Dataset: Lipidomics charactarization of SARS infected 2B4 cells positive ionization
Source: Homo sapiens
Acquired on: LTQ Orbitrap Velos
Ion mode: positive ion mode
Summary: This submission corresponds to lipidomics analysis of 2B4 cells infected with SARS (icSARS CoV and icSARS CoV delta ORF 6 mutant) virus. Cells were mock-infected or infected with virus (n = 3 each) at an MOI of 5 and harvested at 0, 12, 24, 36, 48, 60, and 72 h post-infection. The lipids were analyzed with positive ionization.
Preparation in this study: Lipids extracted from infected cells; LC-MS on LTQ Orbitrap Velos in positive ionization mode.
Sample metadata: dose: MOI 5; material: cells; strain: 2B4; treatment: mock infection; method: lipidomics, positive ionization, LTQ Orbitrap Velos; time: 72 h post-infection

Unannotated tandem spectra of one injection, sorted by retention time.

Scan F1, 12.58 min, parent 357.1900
MZ	intensity
319.1997	9999
287.0899	1242
320.1934	1178
321.1962	738
339.1770	313
249.1053	264
286.1169	174
301.1042	167
329.1680	110
216.9854	107

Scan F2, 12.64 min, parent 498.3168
MZ	intensity
480.2462	9999
422.1501	2741
481.2689	2075
421.1682	1684
313.2419	1507
357.1911	937
452.1784	633
463.2626	616
272.0470	598
393.3161	582
273.1333	556
462.2613	494
435.1736	300
228.1262	297
363.1258	278
378.1645	255
377.1874	240
413.2638	228
453.3749	225
339.3081	218
455.4693	211
442.2090	211

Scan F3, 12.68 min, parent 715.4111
MZ	intensity
319.1644	9999
698.3444	5786
697.3073	2029
221.0669	1583
680.3132	1459
249.0721	1241
685.4631	513
617.4899	303
679.2525	299
669.3362	275
643.0671	194
707.0147	194
699.1647	181
693.2421	168
625.3059	164
671.5372	143
687.2908	140
694.0260	122
641.4686	119
609.2957	116
621.2025	113
631.1762	113

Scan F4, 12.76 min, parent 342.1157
MZ	intensity
133.0344	9999
266.0653	3823
324.1652	2966
151.0251	1885
178.0135	1382
98.0191	1078
323.1734	1068
97.0124	972
115.9989	900
265.1068	809
150.0406	647
235.0547	481
285.1260	429
248.0642	380
281.1494	352
325.1432	343
204.9516	328
296.1019	327
128.0027	324
177.0915	323
110.0291	319
286.0954	253

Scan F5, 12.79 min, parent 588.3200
MZ	intensity
135.0794	9999
571.2916	6996
136.0827	5512
326.1805	3779
286.1498	3676
327.1837	2780
285.1464	2285
287.1523	2237
325.1773	1681
133.0638	1210
173.0947	956
137.0856	729
174.0982	665
134.0671	629
421.2245	598
191.1052	428
192.1087	413
420.2204	335
107.0482	244
175.1007	166
459.2392	147
570.2888	139

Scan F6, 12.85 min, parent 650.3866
MZ	intensity
615.2603	9999
270.9704	1141
633.3687	1000
156.9420	649
632.2927	289
573.2726	152
385.2009	138
577.3361	130
616.1820	110

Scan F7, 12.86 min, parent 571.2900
MZ	intensity
135.0793	9999
136.0826	5312
286.1495	1395
326.1806	1308
327.1833	1115
287.1523	879
173.0947	839
285.1461	829
137.0855	801
133.0638	749
174.0980	695
325.1774	654
107.0481	483
134.0670	429
191.1052	212
571.2885	186
108.0514	162
175.1018	156
147.0791	145
192.1086	112
105.0686	109

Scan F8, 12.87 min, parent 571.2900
MZ	intensity
327.1524	9999
326.1551	9574
286.1144	9052
285.0995	6401
135.0202	5771
287.1297	5165
325.1611	4978
328.1680	4731
329.1692	3593
136.0064	3122
266.0919	2512
265.0869	1808
459.2109	1442
267.0673	1405
284.0926	1176
553.2952	1088
173.0323	876
283.0829	754
137.0397	699
174.0396	691
458.2323	669
159.0444	612

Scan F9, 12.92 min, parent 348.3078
MZ	intensity
348.3042	9999
256.2312	1402
330.2244	1238
300.2821	713
166.0504	410
331.2703	361
292.1128	309
122.0287	190
278.1148	122
260.3097	121
268.3128	108
233.1392	106
304.2155	101
318.2471	88
242.2176	87
249.2231	76
313.2242	74
87.1165	68
213.0897	62
224.2590	60
286.2604	56
227.2126	56

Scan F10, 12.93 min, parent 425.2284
MZ	intensity
119.0160	9999
291.0998	2062
275.1127	1968
215.0242	1815
132.9957	1183
161.0729	1148
408.2831	842
141.0100	731
187.0305	651
407.2453	607
233.0501	500
151.0073	491
365.1364	385
277.0663	320
171.0491	298
383.1590	286
91.0282	279
117.0068	215
203.0321	213
390.3614	210
159.1164	198
249.1212	194

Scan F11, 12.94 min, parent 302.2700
MZ	intensity
102.0427	9999
120.0118	4387
284.2155	2536
116.0458	1568
246.1057	1238
242.2210	649
266.3070	547
245.1634	475
240.2651	455
285.1818	387
85.1103	309
256.3049	309
73.0553	285
274.2422	152
283.2322	120

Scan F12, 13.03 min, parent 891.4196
MZ	intensity
873.4200	9999
874.5652	5119
856.4918	2573
706.6065	2073
835.4384	1656
845.4879	1579
847.4352	1351
804.0543	1329
863.4326	1039
875.3019	1013
801.5665	1008
861.5194	1007
831.7669	882
562.7432	812
855.6612	798
838.6235	787
810.2010	738
828.5175	738
846.0967	737
800.4852	731
750.6539	724
776.5376	698

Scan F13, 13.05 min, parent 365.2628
MZ	intensity
319.1794	9999
249.0910	2079
347.1821	1971
273.2165	1098
333.1971	815
295.1607	649
309.1130	509
291.1880	378
192.0639	360
337.1472	245
348.1426	214
329.1743	213
221.1044	212
305.1919	202
319.9748	192
323.1469	184
307.1824	149
161.0707	108
175.1038	105
321.0031	105
121.1428	105

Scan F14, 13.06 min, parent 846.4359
MZ	intensity
661.6044	9999
119.0847	8441
335.2164	7607
133.0849	7387
212.8371	7303
135.9547	7149
639.3916	6711
558.9210	6636
466.8699	6539
545.8619	6399
350.0213	6371
438.7195	6347
164.0395	6263
835.0720	6165
347.4235	5643

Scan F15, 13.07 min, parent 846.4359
MZ	intensity
661.6254	9999
829.3751	4788
811.3640	3371
828.5070	2368
531.2879	2047
660.5867	833
304.2728	695
695.4122	674
755.3771	662
836.1940	525
659.5664	501
793.3949	460
415.2197	451
810.5125	422
533.4811	378
743.8319	352
530.4528	351
802.7175	347
801.3705	335
759.5553	335
775.2941	327
761.4514	326

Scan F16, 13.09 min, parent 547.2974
MZ	intensity
538.4805	9999
529.2661	4221
530.2861	2922
517.1233	2163
547.2999	1662
475.3148	1631
442.2892	1557
460.2523	1240
207.9256	1048
427.1816	925
511.3023	775
406.3708	625
233.0853	578
411.1977	533
441.2728	503
501.2997	455
491.2134	447
539.5309	435
459.2639	428
219.1154	412
413.2343	364
307.1174	361

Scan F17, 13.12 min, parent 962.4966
MZ	intensity
777.3911	9999
493.3063	8183
945.5096	3149
944.6173	416
209.1415	327
667.3134	119
227.1679	116
375.3372	102

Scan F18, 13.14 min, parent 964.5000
MZ	intensity
779.4380	9999
947.6147	6855
494.2544	5385
778.4415	3615
495.3158	3476
493.2707	2702
946.5175	1756
777.7961	922
929.5530	672
739.7218	437
209.1004	328
928.5667	275
227.2676	259
704.5773	253
603.2613	226
820.6167	217
211.0872	216
904.4520	209
890.7707	195
858.4330	178
723.2861	176
570.2290	174

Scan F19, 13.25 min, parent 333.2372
MZ	intensity
315.1837	9999
263.1434	7602
233.1207	7343
303.2161	1909
277.1409	1526
305.1564	1442
287.1864	1293
314.2703	931
249.2321	894
251.1617	751
151.1114	742
291.1382	706
297.1785	633
227.1697	568
316.2109	550
273.2648	485
259.1750	482
301.1313	469
203.1735	425
179.1808	381
275.2523	377
269.2287	335

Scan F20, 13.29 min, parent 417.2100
MZ	intensity
119.0479	9999
120.0439	7099
371.1872	3440
297.0882	2558
399.2357	2186
296.0976	1876
121.0353	1874
398.2430	1327
279.0891	729
361.1408	718
126.9846	654
295.0878	518
132.9978	503
278.0744	502
91.0496	365
127.9705	358
381.2224	334
401.0556	327
134.0058	320
281.0875	314
288.2520	313
277.0829	275

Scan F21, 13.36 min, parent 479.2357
MZ	intensity
461.1932	9999
405.1854	2567
462.2149	2334
433.2054	2328
212.9603	2254
419.3643	1436
423.2039	1323
470.8692	1149
443.2861	1026
462.9264	1022
470.1543	909
409.0982	844
436.3378	801
447.2427	763
381.1197	751
283.1004	720
460.2506	665
451.3047	639
339.3061	597
379.2667	540
435.3573	532
434.3750	520

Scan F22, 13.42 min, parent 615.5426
MZ	intensity
598.2720	9999
312.2277	6146
479.2245	5338
599.3740	5039
597.2548	4981
433.3101	3898
585.2590	3255
286.2502	2340
330.2562	2276
304.2411	1988
606.6272	1988
313.1741	1588
505.2436	1493
448.2760	1457
356.2621	1383
580.2577	1212
480.1711	1151
256.2081	1114
572.4118	1077
559.3218	968
296.3361	922
311.2475	922

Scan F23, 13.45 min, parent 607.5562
MZ	intensity
590.3746	9999
353.1804	5693
589.3362	4372
352.1452	4165
427.3276	3154
365.3341	984
591.2947	956
579.3541	731
577.3254	720
428.2693	713
572.3287	659
561.2828	532
547.3744	365
354.1307	297
578.1467	296
266.2868	295
317.0693	278
571.4836	274
267.2748	245
265.1380	221
551.1732	216
395.2588	200

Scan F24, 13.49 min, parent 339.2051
MZ	intensity
283.0902	9999
295.1388	2213
239.0857	1528
321.1800	1205
277.1443	890
283.7079	591
279.1327	493
303.2003	384
265.1995	351
253.1095	278
269.0856	193
247.2323	149
293.1533	137
221.1480	113
320.2272	106

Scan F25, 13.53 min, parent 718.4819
MZ	intensity
701.4838	9999
709.9651	6030
673.9877	3257
700.4543	2712
609.9099	1535
683.3558	1329
184.0671	1088
577.5068	1083
418.2601	972
509.9914	748
401.1721	609
601.3569	548
589.1404	474
682.3447	448
658.4395	420
662.3418	418
665.0063	413
618.4871	392
371.2713	390
628.9818	366
655.3590	339
688.2454	332

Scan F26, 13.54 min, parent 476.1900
MZ	intensity
371.1793	9999
459.2220	7895
353.2032	4228
458.2634	4177
367.1587	3425
340.2519	2370
339.2650	1520
420.2078	1474
430.1943	1350
119.0379	1335
417.1786	1263
441.3033	1047
405.3205	669
457.4656	638
413.3029	619
459.8737	606
279.1000	536
342.2488	503
467.0370	502
335.2217	483
423.2592	459
467.9182	455

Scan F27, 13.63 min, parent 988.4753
MZ	intensity
971.6158	9999
928.6176	5322
493.3325	1429
519.2841	1217
803.4434	918
927.7844	816
970.4954	768
737.4961	326
926.6202	240
953.6951	171
569.3206	169
972.4591	166
911.4884	161
689.6225	140
845.5665	137
618.4129	112
795.6021	108

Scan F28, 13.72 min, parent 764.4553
MZ	intensity
729.3519	9999
271.0092	4355
747.4781	4265
156.9644	1999
384.9869	1182
704.4812	1169
499.2512	480
746.5205	372
687.4362	356
229.0640	327
403.2642	289
579.5239	285
517.3590	206
498.5453	187
573.4200	180
703.5197	174
729.9848	167
289.1524	163
457.3306	157
727.7901	156
613.3543	151
605.6473	128

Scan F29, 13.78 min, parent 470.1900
MZ	intensity
384.0860	9999
383.0923	3859
235.0318	1805
402.0724	1675
236.0366	1540
452.1957	1382
401.0385	617
434.1740	434
199.0014	399
200.0255	308
304.1279	242
453.2215	234
184.0137	216
303.1375	181
451.3341	169
149.0374	128
217.0683	119
433.2195	113
185.0255	111
427.3281	102

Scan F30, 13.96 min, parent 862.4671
MZ	intensity
207.9963	9999
269.9668	5675
314.1373	5649
539.9247	5379
758.3312	5235
568.4661	5178
302.3697	5056
138.1632	4935
720.5342	4908
145.9108	4893
293.1278	4798
625.1903	4741
829.8020	4627
451.8000	4620
701.7046	4571
113.0354	4498
829.7487	4483
143.0812	4396
133.9151	4145

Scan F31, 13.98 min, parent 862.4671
MZ	intensity
827.4614	9999
845.5151	1548
844.4431	951
677.5876	731
775.5887	341
853.8833	298
726.3529	277
826.5324	265
828.5425	176
563.5740	130
799.6022	128
756.3058	117
816.5382	113
493.3900	105
809.4243	105
655.5094	104

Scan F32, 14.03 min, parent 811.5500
MZ	intensity
794.5563	9999
751.5465	4167
793.6203	1775
795.1942	544
750.5697	526
752.2213	227
291.2036	159
706.5102	148
353.2222	120
335.2323	116
749.4858	115
292.1990	113
336.2445	107
309.2166	104
668.4879	102

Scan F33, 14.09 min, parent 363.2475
MZ	intensity
303.2001	9999
293.1361	2768
345.1680	1782
331.2076	1595
263.1437	942
195.0841	745
233.1225	484
307.1100	425
257.1865	310
333.2163	281
317.2546	209
327.0760	181
177.0346	170
346.1604	164
133.0042	153
89.0378	151
319.1992	110
265.1777	106

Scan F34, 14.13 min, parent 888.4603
MZ	intensity
493.2256	9999
777.4113	7099
703.3575	4023
737.2926	2878
871.3077	1921
419.1793	986
569.3226	766
209.0114	226
872.1030	148
285.0572	123
628.6180	116

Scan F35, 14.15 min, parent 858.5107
MZ	intensity
840.6387	9999
841.6268	2652
798.6415	478
673.6255	370
797.6192	362
839.5430	322
823.5298	275
796.5905	248

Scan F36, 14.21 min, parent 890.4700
MZ	intensity
494.2283	9999
779.3928	9926
705.3912	8100
495.2541	6210
873.4486	5263
493.2410	3835
872.4717	3798
739.3975	3720
778.4276	3715
704.2594	3171
855.4647	2951
738.4661	1400
420.2629	914
630.6133	901
854.7963	876
570.4376	746
803.5427	728
737.4996	691
571.4583	566
419.3862	552
421.2336	487
830.4833	477

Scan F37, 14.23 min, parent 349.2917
MZ	intensity
273.1893	9999
215.1345	5463
131.0430	3198
331.2100	1503
303.1930	1070
233.1297	958
291.2088	786
279.1619	768
89.0957	546
149.0461	467
205.0989	391
223.1078	388
147.0353	330
127.0297	272
171.1276	232
274.1197	172
293.0780	138

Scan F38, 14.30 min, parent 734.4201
MZ	intensity
717.4409	9999
725.5927	2145
716.4470	1815
549.4158	732
183.9944	622
493.2175	471
255.2123	325
704.3749	313
699.3212	276
256.2304	185
698.3116	155
718.4729	153
597.4510	145
674.4859	130
691.4484	122
628.2314	107
672.6563	102
320.2954	100

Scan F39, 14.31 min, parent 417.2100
MZ	intensity
119.0402	9999
120.0400	7055
297.0873	2922
399.2332	2005
121.0421	1880
296.0810	1858
347.1993	1361
126.9963	793
279.0571	760
361.1632	574
133.0772	542
295.0783	520
157.0472	518
278.0685	476
127.9990	438
281.1500	405
400.1990	400
134.0173	341
91.0602	329
408.4465	299
249.0613	285
277.0470	277

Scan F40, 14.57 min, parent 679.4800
MZ	intensity
662.4318	9999
619.4581	1697
661.5272	1211
663.1011	389
618.4805	262
536.3409	120
292.2036	104
574.4244	101

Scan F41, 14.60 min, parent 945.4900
MZ	intensity
493.2415	9999
494.2214	9491
928.4980	7123
760.3923	6659
910.4688	5903
778.3921	5883
742.4555	5834
476.2543	3645
927.4836	3364
929.1508	3281
741.4446	1455
759.3708	1429
738.4496	1249
475.2048	1181
685.6865	1102
909.5056	976
777.4819	790
209.0315	731
737.4976	578
569.4274	578
645.3054	552
570.4746	532

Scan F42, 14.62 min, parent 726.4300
MZ	intensity
709.5070	9999
708.5251	1916
666.4949	389
691.4199	247

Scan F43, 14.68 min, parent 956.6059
MZ	intensity
939.6311	9999
896.6132	2937
291.1808	1571
235.0464	1372
335.1878	752
279.0912	627
247.2028	500
938.5522	469
299.1270	352
323.1215	319
317.2515	298
411.1653	277
305.2405	252
343.2665	251
895.7544	240
813.5614	239
367.1228	237
397.2099	209
499.4184	202
255.1371	197
289.2029	181
333.2242	181

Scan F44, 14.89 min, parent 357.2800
MZ	intensity
340.2130	9999
228.0998	7792
227.0933	5434
339.3605	1971
340.8918	411
301.1416	282
229.0446	187
283.1989	185
265.2302	141
319.2012	107
315.1666	101

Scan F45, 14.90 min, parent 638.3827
MZ	intensity
620.4352	9999
621.4094	6292
184.0097	617
619.5469	499
578.4308	463

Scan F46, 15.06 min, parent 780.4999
MZ	intensity
763.4892	9999
720.4852	4548
291.1512	1374
235.0202	1147
335.1770	771
279.0486	529
637.3231	472
762.6180	435
719.4771	356
323.0780	298
247.1181	289
190.9986	250
745.3342	208
367.0966	204
317.1589	190
299.1091	162
305.1781	161
411.0987	158
675.4650	148
255.1014	137
349.1646	133
764.5330	127

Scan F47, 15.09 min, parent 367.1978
MZ	intensity
297.0632	9999
331.1908	6410
349.1835	933
339.1636	644
311.1042	536
293.1614	148
297.8996	147
261.0576	125
348.2408	117

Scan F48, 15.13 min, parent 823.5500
MZ	intensity
763.5167	9999
806.5490	6205
807.5214	4968
291.1796	2252
235.0479	1816
335.2055	1183
279.0882	686
247.1581	648
681.3635	557
317.1810	395
191.0320	382
805.5775	358
323.1472	354
299.1401	354
367.1421	320
273.1638	301
289.2404	258
411.1686	256
255.1575	238
455.3660	222
343.1575	199
764.4033	173

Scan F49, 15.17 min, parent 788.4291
MZ	intensity
753.3815	9999
677.3766	3398
603.5347	1266
419.1973	760
393.1864	347
619.4108	338
659.3699	247
375.1599	158
771.4529	150
754.4957	123
770.3671	123
758.2205	115

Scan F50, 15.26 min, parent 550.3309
MZ	intensity
533.3557	9999
507.2481	5149
541.5849	3425
532.4174	1908
265.1586	1882
506.2682	679
463.1847	478
445.3207	409
409.3633	389
427.3220	291
462.0735	266
515.3816	204

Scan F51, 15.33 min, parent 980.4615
MZ	intensity
980.4604	9999
493.2343	8173
777.4191	7489
795.4357	5663
511.3044	2013
963.5347	1620
227.0895	864
737.3199	776
962.7250	635
945.6837	485
920.2757	399
961.9071	317
311.2700	281
910.3572	248
935.5705	244
209.2478	212
457.3726	199
569.3181	177
936.5098	134
951.2184	129
661.4869	120
609.3091	120

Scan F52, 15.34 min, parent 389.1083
MZ	intensity
371.2251	9999
333.1345	5302
296.9810	3515
353.2035	3269
372.1815	1940
370.2518	1747
343.2439	1731
315.2224	1647
361.2723	1576
332.2763	1343
342.2850	1196
352.2433	1119
319.2740	1050
380.0626	1033
380.8227	906
351.1786	823
329.2181	809
345.2574	773
221.0515	762
347.1907	625
307.2238	584
287.1553	544

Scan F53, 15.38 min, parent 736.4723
MZ	intensity
719.5016	9999
676.4917	2890
291.1947	1202
235.0667	825
335.2391	570
718.8708	501
593.3105	431
279.0948	392
720.1848	360
675.5383	336
247.1605	270
323.1362	256
305.2626	211
191.0584	177
299.1526	171
367.1794	154
349.2747	137
317.2209	132
255.1198	129
631.5157	119
579.3808	118
175.0165	116

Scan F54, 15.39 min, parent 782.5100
MZ	intensity
765.5339	9999
764.5286	5366
292.1970	2093
291.1825	2025
235.0592	1999
336.2489	1158
335.2477	1040
279.0871	1002
236.0681	949
247.1627	635
293.2059	631
638.3739	621
639.3855	597
280.1320	580
191.0624	508
323.1245	479
248.1802	449
237.0655	413
255.1481	374
337.2520	372
299.1547	337
324.1451	305

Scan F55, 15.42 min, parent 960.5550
MZ	intensity
943.5305	9999
283.0005	5952
291.1595	5146
327.0253	1892
335.1873	1864
942.4819	1615
247.1547	1498
817.4277	912
238.9840	903
415.1930	851
371.1724	771
547.3522	731
459.1365	698
317.3177	657
299.1178	626
289.2319	558
837.5710	556
235.0546	460
503.1899	444
255.1927	441
279.0746	408
273.2219	399

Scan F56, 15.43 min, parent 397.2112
MZ	intensity
297.1056	9999
119.0573	9086
263.0838	6972
132.9852	5849
247.0918	5375
379.2223	4843
271.1135	4492
361.2034	1149
341.1327	944
351.1960	862
367.1801	808
199.0641	755
207.0707	521
217.0967	514
369.1827	511
277.1269	476
327.0352	379
173.0224	354
135.0230	299
171.0363	274
291.2205	266
229.0446	265

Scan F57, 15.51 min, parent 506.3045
MZ	intensity
489.3254	9999
488.4021	1196
265.1572	744
407.1290	442
325.0410	293
408.2511	289
487.3652	235
471.2744	214
433.3032	120
296.3264	105
450.2718	103
469.3452	102
365.3151	102

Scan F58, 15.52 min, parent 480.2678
MZ	intensity
339.2135	9999
409.2137	6064
410.2183	2834
433.2734	475
339.8168	468
365.1954	402
434.2649	393
373.2361	376
462.0923	337
374.2571	240
471.7385	204
463.2792	177
366.2151	166
444.2899	111
424.1969	105

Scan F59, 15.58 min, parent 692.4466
MZ	intensity
675.4444	9999
632.4459	1864
291.1779	1014
235.0472	760
335.2003	585
549.2953	548
676.0904	389
279.0761	373
631.4972	261
674.5099	237
323.1181	223
305.1833	208
247.1513	206
191.0215	191
535.3232	148
587.4310	143
367.1450	142
255.1051	141
349.2250	138
299.1382	119
317.2146	110
177.0315	101

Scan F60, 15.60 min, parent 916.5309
MZ	intensity
899.5412	9999
283.0264	4804
291.1795	4484
335.2104	2453
327.0450	1991
247.1633	1333
773.3810	1031
371.1959	850
239.0069	836
317.2451	803
299.1168	722
503.2725	652
898.4623	651
415.1560	644
459.1596	623
235.0773	598
343.1417	562
279.1400	510
255.0714	489
195.0092	473
219.0893	428
289.2608	419

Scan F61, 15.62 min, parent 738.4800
MZ	intensity
721.4913	9999
720.4854	1445
292.1879	1412
291.1930	1396
235.0612	1339
236.0679	828
336.2313	745
293.1781	706
335.2249	676
595.3078	659
279.0814	583
337.2285	537
237.0746	472
280.1288	384
594.3558	365
248.1476	341
247.1333	337
191.0099	327
323.1622	291
738.4831	282
255.1156	224
299.1212	220

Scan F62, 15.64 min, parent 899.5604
MZ	intensity
748.5381	9999
808.5677	5434
528.3900	4177
660.4852	4011
572.4575	3488
484.3846	2951
616.4363	2893
792.5921	2483
764.5387	2372
882.5909	2203
765.5109	2051
751.4780	1931
340.2112	1885
704.4871	1813
296.1536	1803
720.4921	1775
440.3303	1527
515.3841	1493
428.2830	1450
471.3530	1437
779.5056	1299
472.3027	1249

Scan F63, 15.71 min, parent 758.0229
MZ	intensity
339.9703	9999
740.5262	2639
741.3759	1842
184.0257	1033
503.1052	814
739.3939	792
714.3322	686
723.4860	686
603.6281	570
695.4208	473
665.5168	413
573.4814	413
697.4183	392
281.1068	370
556.8755	370
523.2594	361
730.6118	353
729.0544	347
702.3553	342
617.4877	340
711.5026	331
252.9065	271
